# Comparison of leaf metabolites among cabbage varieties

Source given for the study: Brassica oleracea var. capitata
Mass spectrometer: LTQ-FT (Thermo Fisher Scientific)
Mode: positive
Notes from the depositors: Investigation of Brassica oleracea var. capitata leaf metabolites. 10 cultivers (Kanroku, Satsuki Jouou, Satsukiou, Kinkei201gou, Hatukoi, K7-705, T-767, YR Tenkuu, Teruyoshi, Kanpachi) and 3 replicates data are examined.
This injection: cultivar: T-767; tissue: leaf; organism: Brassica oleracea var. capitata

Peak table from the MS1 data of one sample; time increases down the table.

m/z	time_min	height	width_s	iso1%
469.339	33.35	1.0e4	118	-
1119.648	33.38	1.7e4	143	-
315.093	33.38	1.5e4	71	-
1123.750	33.44	7.3e3	30	-
610.273	33.47	2.3e4	15	-
818.411	33.47	2.3e4	40	-
241.074	33.47	1.1e4	19	-
377.047	33.47	7.1e3	19	-
309.997	33.51	1.3e4	15	-
223.630	33.51	1.3e4	17	-
609.315	33.51	8.0e3	23	-
469.347	33.54	1.0e4	15	-
834.908	33.57	1.1e4	23	-
811.877	33.57	1.0e4	13	-
1118.792	33.57	7.7e3	15	-
381.035	33.63	3.1e4	21	-
382.029	33.63	2.3e4	21	-
224.185	33.63	1.7e4	86	-
235.173	33.63	6.7e3	71	-
379.044	33.66	9.8e3	19	-
811.439	33.66	6.1e3	13	-
1121.730	33.69	2.0e4	63	-
493.116	33.69	1.6e4	40	-
726.344	33.69	1.4e4	22	-
376.021	33.69	5.6e3	28	-
612.289	33.73	1.0e4	50	-
1126.684	33.73	9.3e3	26	-
223.630	33.73	8.9e3	11	-
143.118	33.73	8.0e3	15	-
382.029	33.76	2.6e4	24	-
249.206	33.76	2.4e4	18	-
308.000	33.79	2.1e4	43	-
1120.652	33.79	8.2e3	43	-
381.035	33.82	3.0e4	13	-
1118.646	33.82	2.3e4	446	-
223.632	33.82	1.3e4	61	-
464.415	33.82	8.5e3	9	-
818.913	33.88	1.7e4	61	-
308.001	33.94	1.1e4	11	-
1123.718	33.94	9.9e3	94	-
540.603	33.94	8.2e3	14	-
610.273	33.97	1.8e4	22	-
641.270	34.00	1.6e4	18	-
315.093	34.00	1.4e4	37	-
1119.766	34.00	1.1e4	45	-
551.331	34.00	7.6e3	14	-
612.208	34.06	2.4e4	26	-
352.243	34.06	2.2e4	9	-
379.044	34.06	8.2e3	24	-
352.258	34.09	8.9e3	16	-
1126.684	34.12	1.2e4	7	-
1124.722	34.12	1.0e4	47	-
811.903	34.15	1.3e4	18	-
381.035	34.18	3.3e4	26	-
382.029	34.18	2.3e4	30	-
1141.656	34.18	8.1e3	28	-
391.284	34.21	8.6e3	17	-
249.206	34.24	2.4e4	20	-
1104.706	34.24	1.1e4	34	-
249.201	34.24	7.6e3	24	-
143.118	34.27	1.1e4	31	-
811.877	34.31	8.6e3	47	-
142.097	34.31	8.5e3	15	-
315.092	34.34	1.3e4	19	-
727.330	34.34	9.8e3	60	-
540.928	34.34	9.7e3	21	-
241.074	34.37	1.4e4	30	-
540.938	34.37	1.0e4	26	-
579.269	34.37	7.8e3	30	-
425.266	34.40	1.5e4	40	-
611.278	34.40	7.4e3	21	-
308.000	34.43	1.8e4	26	-
223.629	34.47	9.2e3	21	-
1495.716	34.53	1.8e4	53	-
1147.757	34.59	1.1e4	17	-
315.093	34.62	2.1e4	19	-
308.000	34.62	1.9e4	9	-
224.185	34.65	1.5e4	21	-
1124.602	34.65	9.8e3	50	-
223.631	34.68	1.2e4	23	-
541.280	34.75	3.0e4	82	-
1133.740	34.75	1.6e4	9	-
1120.647	34.78	1.4e4	30	-
810.953	34.78	1.2e4	98	-
1102.622	34.81	2.2e4	13	-
308.000	34.81	2.0e4	36	-
228.195	34.81	1.7e4	9	-
1126.690	34.81	1.6e4	26	-
377.038	34.84	2.6e4	169	-
610.273	34.84	2.3e4	32	-
1132.737	34.84	2.1e4	107	-
540.623	34.84	6.1e3	15	-
223.633	34.87	1.2e4	11	-
249.206	34.91	1.8e4	19	-
266.235	34.91	8.4e3	8	-
425.266	34.91	6.4e3	11	-
228.195	34.94	2.7e4	10	-
143.118	34.94	9.0e3	26	-
241.074	34.97	1.3e4	15	-
811.879	34.97	1.0e4	15	-
